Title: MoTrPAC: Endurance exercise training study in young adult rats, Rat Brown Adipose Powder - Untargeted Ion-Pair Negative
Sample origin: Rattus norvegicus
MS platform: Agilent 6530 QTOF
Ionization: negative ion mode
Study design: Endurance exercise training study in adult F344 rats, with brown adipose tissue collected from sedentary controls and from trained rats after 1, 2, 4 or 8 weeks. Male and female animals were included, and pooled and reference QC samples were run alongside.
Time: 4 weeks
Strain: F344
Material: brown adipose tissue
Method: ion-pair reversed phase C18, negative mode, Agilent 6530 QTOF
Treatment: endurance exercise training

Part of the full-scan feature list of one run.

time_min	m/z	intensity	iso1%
14.85	846.461	2.5e3	-
14.85	1013.267	2.4e3	52
14.85	627.228	2.4e3	-
14.85	822.610	2.3e3	-
14.87	826.468	8.8e3	47
14.87	407.188	7.4e3	39
14.87	552.332	7.1e3	42
14.87	295.228	6.5e3	-
14.87	758.335	6.0e3	37
14.87	852.585	3.8e3	47
14.87	646.310	3.7e3	-
14.87	669.297	3.2e3	41
14.87	415.353	2.4e3	-
14.87	738.279	2.2e3	-
14.87	998.288	2.2e3	-
14.88	976.306	1.2e4	47
14.88	592.251	8.9e3	31
14.88	378.157	6.0e3	-
14.88	802.470	5.1e3	-
14.88	833.464	4.2e3	54
14.88	461.288	4.2e3	-
14.88	335.190	3.3e3	-
14.88	225.186	3.1e3	-
14.88	677.229	2.7e3	-
14.90	751.276	9.7e3	-
14.90	561.256	9.6e3	-
14.90	836.254	8.5e3	28
14.90	594.341	6.6e3	-
14.90	929.494	6.2e3	64
14.90	921.231	4.7e3	-
14.90	1014.472	4.0e3	50
14.90	566.330	3.8e3	-
14.90	1100.652	3.3e3	-
14.90	1006.210	3.0e3	-
14.90	337.188	2.6e3	-
14.90	1099.452	2.6e3	-
14.90	731.211	2.5e3	-
14.90	558.288	2.5e3	-
14.90	1005.008	2.5e3	-
14.92	568.311	5.3e3	50
14.92	467.312	2.5e3	-
14.92	639.410	2.3e3	65
14.93	850.469	7.4e3	65
14.93	303.233	6.3e3	32
14.93	594.301	6.1e3	-
14.93	573.319	5.6e3	-
14.93	835.514	5.2e3	45
14.93	872.453	4.0e3	63
14.93	435.211	3.9e3	-
14.93	779.212	3.8e3	-
14.93	799.276	3.1e3	-
14.93	977.495	3.1e3	-
14.93	884.254	2.8e3	-
14.93	944.940	2.6e3	-
14.93	655.264	2.4e3	-
14.93	360.222	2.4e3	-
14.93	509.323	2.2e3	-
14.95	892.518	8.7e3	-
14.95	811.515	7.0e3	53
14.95	1002.323	6.5e3	44
14.95	714.299	6.3e3	47
14.95	694.234	6.3e3	31
14.95	436.253	4.9e3	-
14.95	1026.323	4.5e3	54
14.95	706.284	3.9e3	-
14.95	485.324	3.6e3	-
14.95	506.349	2.8e3	-
14.97	279.233	1.3e4	22
14.97	826.470	9.1e3	47
14.97	482.349	7.2e3	21
14.97	1067.615	6.3e3	-
14.97	953.495	4.8e3	69
14.97	986.606	3.9e3	57
14.97	740.258	2.9e3	-
14.97	1025.564	2.9e3	-
14.97	1172.652	2.6e3	-
14.97	849.457	2.5e3	-
14.98	1148.653	1.2e4	70
14.98	670.234	9.7e3	30
14.98	775.276	9.7e3	32
14.98	526.293	8.7e3	-
14.98	411.242	8.4e3	28
14.98	860.254	8.1e3	35
14.98	687.325	7.2e3	32
14.98	1001.563	6.5e3	-
14.98	755.211	6.4e3	37
14.98	1128.590	5.9e3	68
14.98	684.349	5.4e3	47
14.98	945.230	4.4e3	43
14.98	528.304	3.7e3	41
14.98	840.189	3.7e3	25
14.98	1030.208	2.6e3	-
14.98	854.501	2.4e3	-
14.98	897.480	2.2e3	-
15.00	1114.623	1.1e4	59
15.00	741.245	1.0e4	41
15.00	826.223	5.7e3	-
15.00	455.268	4.6e3	-
15.00	446.287	4.4e3	-
15.00	911.200	2.5e3	-
15.00	977.563	2.3e3	50
15.02	655.421	9.9e3	38
15.02	653.292	8.4e3	30
15.02	543.309	7.5e3	-
15.02	1175.599	6.6e3	49
15.02	620.358	5.1e3	-
15.02	540.331	4.8e3	32
15.02	1104.589	4.8e3	69
15.02	499.294	3.8e3	-
15.02	546.284	3.4e3	-
15.02	1074.317	2.9e3	53
15.02	1121.677	2.7e3	94
15.03	558.287	7.3e3	-
15.03	844.516	6.7e3	-
15.03	1080.588	5.8e3	59
15.03	386.237	5.0e3	-
15.03	646.233	4.9e3	30
15.03	830.502	4.1e3	41
15.03	143.992	3.5e3	-
15.03	1165.566	3.1e3	60
15.03	564.331	2.9e3	-
15.05	1097.677	7.1e3	60
15.05	504.310	5.7e3	-
15.05	758.422	5.4e3	49
15.05	557.292	5.0e3	-
15.05	816.485	3.2e3	39
15.05	731.212	2.7e3	54
15.06	921.231	8.4e3	37
15.06	271.228	6.8e3	-
15.06	943.510	5.3e3	75
15.06	447.215	4.9e3	-
15.06	349.205	4.5e3	-
15.06	1006.208	4.3e3	54
15.06	1091.186	3.4e3	34
15.06	881.568	2.6e3	-
15.08	433.236	8.5e3	23
15.08	975.497	8.2e3	53
15.08	1116.635	7.6e3	61
15.08	496.232	7.2e3	25
15.08	251.201	5.5e3	-
15.08	421.203	2.8e3	-
15.08	1081.246	2.4e3	52
15.10	1050.319	9.0e3	47
15.10	852.238	8.2e3	28
15.10	509.155	7.2e3	30
15.10	679.306	7.2e3	34
15.10	472.303	5.5e3	29
15.10	937.214	5.2e3	-
15.10	568.254	5.1e3	-
15.10	937.512	3.3e3	53
15.10	959.491	2.4e3	-
15.10	1107.169	2.3e3	-
15.11	647.320	8.4e3	-
15.11	611.272	4.1e3	47
15.11	1022.191	4.0e3	28
15.11	1092.635	3.9e3	-
15.11	567.288	3.8e3	-
15.11	409.306	2.5e3	-
15.13	628.361	7.5e3	34
15.13	834.532	6.4e3	41
15.13	1076.652	4.1e3	60
15.13	680.363	3.3e3	30
15.13	1161.630	2.8e3	49
15.13	765.469	2.8e3	-
15.15	897.231	9.1e3	-
15.15	1052.650	6.3e3	57
15.15	573.422	6.3e3	43
15.15	982.208	6.2e3	-
15.15	1067.184	4.9e3	36
15.15	639.326	4.9e3	-
15.15	636.351	4.9e3	-
15.15	367.232	4.0e3	36
15.15	1137.631	4.0e3	-
15.15	1152.162	3.9e3	-
15.15	544.285	3.4e3	43
15.15	569.321	2.8e3	-
15.15	592.324	2.5e3	-
15.15	919.511	2.5e3	66
15.16	607.261	4.7e3	-
15.16	574.335	3.5e3	-
15.16	558.209	2.9e3	-
15.16	316.922	2.7e3	-
15.18	594.268	9.3e3	25
15.18	572.303	8.9e3	37
15.18	473.231	8.0e3	26
15.18	297.244	5.4e3	-
15.18	486.876	5.3e3	-
15.18	401.899	5.3e3	-
15.18	417.211	5.1e3	40
15.18	679.110	5.0e3	-
15.18	679.248	4.5e3	-
15.18	656.832	4.5e3	-
15.18	826.787	4.3e3	-
15.18	764.088	3.9e3	-
15.18	741.809	3.8e3	-
15.18	656.365	3.8e3	29
15.18	593.366	3.0e3	57
15.18	849.065	2.9e3	36
15.18	643.185	2.8e3	-
15.18	849.204	2.5e3	-
